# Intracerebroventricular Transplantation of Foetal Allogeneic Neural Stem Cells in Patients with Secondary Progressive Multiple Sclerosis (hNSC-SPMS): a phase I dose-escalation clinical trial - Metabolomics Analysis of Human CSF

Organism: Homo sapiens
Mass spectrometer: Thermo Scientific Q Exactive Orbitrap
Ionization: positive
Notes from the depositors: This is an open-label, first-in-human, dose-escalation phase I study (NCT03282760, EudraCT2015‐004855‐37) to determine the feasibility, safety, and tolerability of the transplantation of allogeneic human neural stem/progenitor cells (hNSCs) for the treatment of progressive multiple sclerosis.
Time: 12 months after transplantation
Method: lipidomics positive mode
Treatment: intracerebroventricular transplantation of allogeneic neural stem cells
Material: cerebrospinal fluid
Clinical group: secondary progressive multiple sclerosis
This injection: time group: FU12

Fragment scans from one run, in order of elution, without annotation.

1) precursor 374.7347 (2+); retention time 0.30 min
> 60 % at m/z 80.9485 128.9536.
25–60 % at m/z 82.9455.
5–25 % at m/z 138.9065 140.9030 196.8652 198.8623 200.8586.
≤ 5 % at m/z 62.9826 126.1368 151.2610 256.8195 326.6623 331.1987.

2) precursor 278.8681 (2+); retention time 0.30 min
> 60 % at m/z 80.9485.
5–25 % at m/z 104.9927.
≤ 5 % at m/z 138.9066.

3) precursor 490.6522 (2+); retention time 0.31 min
> 60 % at m/z 80.9485 104.9927 186.9952.
25–60 % at m/z 128.9536 244.9539.
5–25 % at m/z 82.9456 162.9509 268.9980.
≤ 5 % at m/z 138.9065 140.9034 196.8656 198.8616 256.8213.

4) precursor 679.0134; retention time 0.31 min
> 60 % at m/z 104.9927 128.9536 186.9951 268.9980.
5–25 % at m/z 80.9486 82.9457 220.9090 222.9072 244.9529 268.9695 292.9604 518.4634 617.6002.
≤ 5 % at m/z 216.9346.

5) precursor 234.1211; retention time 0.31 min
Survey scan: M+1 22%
> 60 % at m/z 193.0947.

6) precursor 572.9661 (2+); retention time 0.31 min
> 60 % at m/z 104.9927 186.9953.
25–60 % at m/z 80.9485 128.9536 244.9538 268.9981.
5–25 % at m/z 162.9511 292.9590.
≤ 5 % at m/z 82.9456 244.9286 268.9149 269.0264 344.1280 405.9464.

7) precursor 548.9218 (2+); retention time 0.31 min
> 60 % at m/z 80.9485 104.9927 186.9953 244.9538.
25–60 % at m/z 128.9536 268.9981.
5–25 % at m/z 162.9503 220.9094.
≤ 5 % at m/z 82.9454 191.0405 198.8619 254.8230 256.8201 268.9146.

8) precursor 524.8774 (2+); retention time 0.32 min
> 60 % at m/z 80.9485 104.9927 128.9536 244.9536.
25–60 % at m/z 186.9954.
5–25 % at m/z 162.9503 220.9088 268.9978.
≤ 5 % at m/z 63.0763 66.2942 76.5569 112.2055 139.2712 519.1575.

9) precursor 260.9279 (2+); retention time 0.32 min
> 60 % at m/z 96.9222.
25–60 % at m/z 62.9826.
5–25 % at m/z 80.9485 82.9456.
≤ 5 % at m/z 120.9665.

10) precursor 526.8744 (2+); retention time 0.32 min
> 60 % at m/z 80.9485 104.9926 128.9535.
25–60 % at m/z 82.9456 186.9953 244.9541 246.9509.
5–25 % at m/z 162.9507 222.9063 268.9980.
≤ 5 % at m/z 62.9824 220.9102 361.9498 439.9925.

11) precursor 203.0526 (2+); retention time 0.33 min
> 60 % at m/z 62.9826 203.0525.
5–25 % at m/z 80.9485.
≤ 5 % at m/z 82.9455 120.9662 162.0498.

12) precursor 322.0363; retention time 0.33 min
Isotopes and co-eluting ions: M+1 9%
> 60 % at m/z 158.0300.
≤ 5 % at m/z 80.9485 104.9925 240.0326.

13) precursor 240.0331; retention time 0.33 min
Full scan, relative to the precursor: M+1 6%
> 60 % at m/z 158.0300.
5–25 % at m/z 80.9486.
≤ 5 % at m/z 82.9454.

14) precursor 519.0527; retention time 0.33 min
> 60 % at m/z 191.0402.
5–25 % at m/z 80.9486 91.0581 96.9224 128.9537 140.9647 144.9268 191.0762 213.0218 231.0323 255.8240 273.0432 295.0257 333.3174.

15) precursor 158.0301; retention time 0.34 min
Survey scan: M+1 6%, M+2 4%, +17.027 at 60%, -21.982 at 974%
> 60 % at m/z 158.0299.
25–60 % at m/z 140.1070.
5–25 % at m/z 50.9303 62.9045 95.0461 109.9088.

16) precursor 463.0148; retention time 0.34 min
> 60 % at m/z 135.0030.
5–25 % at m/z 62.9826 91.0579 98.9194 104.9925 128.9543 167.0553 223.0632 299.0615 359.0280 450.8441.
≤ 5 % at m/z 148.1001 299.7589.

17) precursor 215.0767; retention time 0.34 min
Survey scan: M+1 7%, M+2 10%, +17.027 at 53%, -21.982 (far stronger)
> 60 % at m/z 215.0764.
5–25 % at m/z 62.9825 96.9223.
≤ 5 % at m/z 81.8664 173.8762.

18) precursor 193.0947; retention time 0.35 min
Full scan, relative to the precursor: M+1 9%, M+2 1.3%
> 60 % at m/z 193.0947.

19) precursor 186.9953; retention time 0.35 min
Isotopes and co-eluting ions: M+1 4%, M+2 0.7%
> 60 % at m/z 104.9927.

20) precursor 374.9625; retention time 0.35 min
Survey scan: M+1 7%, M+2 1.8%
> 60 % at m/z 128.9536.

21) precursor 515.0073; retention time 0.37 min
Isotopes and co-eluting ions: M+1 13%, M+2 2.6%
> 60 % at m/z 104.9927 186.9952.
25–60 % at m/z 128.9535 268.9980.

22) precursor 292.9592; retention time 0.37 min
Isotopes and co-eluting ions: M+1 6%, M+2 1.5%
> 60 % at m/z 128.9535.

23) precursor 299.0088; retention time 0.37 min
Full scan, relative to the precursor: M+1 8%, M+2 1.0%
> 60 % at m/z 135.0029.
≤ 5 % at m/z 62.9825 104.9927 128.9537.

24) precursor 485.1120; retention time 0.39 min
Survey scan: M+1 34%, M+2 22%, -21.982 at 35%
> 60 % at m/z 485.1110.
25–60 % at m/z 128.9536.
5–25 % at m/z 62.9827 96.9226 98.8983 98.9195 144.9276 145.1595 439.3038 476.0386.

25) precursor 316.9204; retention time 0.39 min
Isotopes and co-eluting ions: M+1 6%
> 60 % at m/z 128.9536.
5–25 % at m/z 234.9176.
≤ 5 % at m/z 89.9789 212.9727 253.3048.

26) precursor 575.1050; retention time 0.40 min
> 60 % at m/z 104.9926 128.9536 186.9954.
25–60 % at m/z 268.9978.
5–25 % at m/z 54.0630 78.9564 82.9455 167.0572 246.9510 247.0033 292.9603 494.5052.

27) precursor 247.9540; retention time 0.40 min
> 60 % at m/z 82.9456 104.9928 225.0422.
5–25 % at m/z 66.0464 75.0327 105.9964.

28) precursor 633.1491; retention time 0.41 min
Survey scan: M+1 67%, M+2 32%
> 60 % at m/z 128.9535 633.1446.
25–60 % at m/z 50.0052 94.9440 122.0855 181.7946 186.9957 242.0095.

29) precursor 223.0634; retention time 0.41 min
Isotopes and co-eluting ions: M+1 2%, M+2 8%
> 60 % at m/z 223.0635.
25–60 % at m/z 82.9456.
5–25 % at m/z 80.9485 91.0578 104.9927 207.0316.
≤ 5 % at m/z 81.8699 180.8112 209.0126.

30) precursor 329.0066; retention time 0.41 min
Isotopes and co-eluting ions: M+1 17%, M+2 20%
> 60 % at m/z 104.9926.
5–25 % at m/z 78.9563 82.9455 128.9535 186.9949 247.0030.
≤ 5 % at m/z 96.0084 165.0550 185.8388 280.9355 307.9170.
